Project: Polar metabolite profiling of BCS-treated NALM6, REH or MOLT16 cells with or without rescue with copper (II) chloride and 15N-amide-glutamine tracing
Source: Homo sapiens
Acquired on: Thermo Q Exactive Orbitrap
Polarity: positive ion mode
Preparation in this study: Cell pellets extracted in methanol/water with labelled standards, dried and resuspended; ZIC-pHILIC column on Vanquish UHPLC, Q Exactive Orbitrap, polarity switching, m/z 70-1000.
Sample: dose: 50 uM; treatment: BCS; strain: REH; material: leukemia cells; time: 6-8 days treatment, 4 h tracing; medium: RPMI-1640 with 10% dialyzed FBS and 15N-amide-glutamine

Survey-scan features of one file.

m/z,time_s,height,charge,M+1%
516.153,579,5.4e5,-,-
96.044,579,5.4e5,-,-
148.014,579,5.3e5,-,-
238.044,579,4.8e5,-,-
298.095,579,4.0e5,-,-
86.096,579,3.1e5,-,-
222.029,579,2.8e5,-,-
126.055,579,2.7e5,-,-
130.012,579,2.7e5,-,-
421.107,579,2.1e5,-,-
446.068,579,2.1e5,-,-
333.175,579,2.0e5,-,-
380.166,579,1.9e5,-,-
251.185,579,1.7e5,-,-
420.318,579,1.6e5,-,-
97.028,579,1.4e5,-,-
71.073,579,1.4e5,-,-
156.042,580,8.2e5,-,-
110.057,580,7.9e5,-,-
98.984,580,5.4e5,-,-
399.128,580,3.7e5,-,-
195.123,580,3.3e5,-,-
389.120,580,2.8e5,-,-
340.026,580,2.7e5,-,-
538.045,580,2.4e5,-,-
604.060,580,2.3e5,-,-
264.046,580,2.0e5,-,-
242.126,580,1.8e5,-,-
88.022,580,1.4e5,-,-
146.165,582,2.8e5,-,-
173.202,582,2.3e5,-,-
391.243,582,1.5e5,-,-
103.052,582,1.5e5,-,-
290.240,582,1.3e5,-,-
184.007,583,3.7e5,-,-
318.080,583,2.5e5,-,-
410.072,583,2.0e5,-,-
186.053,583,1.8e5,-,-
393.289,583,1.1e5,-,-
114.092,585,3.7e5,-,-
